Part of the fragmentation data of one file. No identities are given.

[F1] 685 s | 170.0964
strong (>30%): 170.096
medium (5-30%): 93.057 92.049
weak (<5%): 153.070 65.039
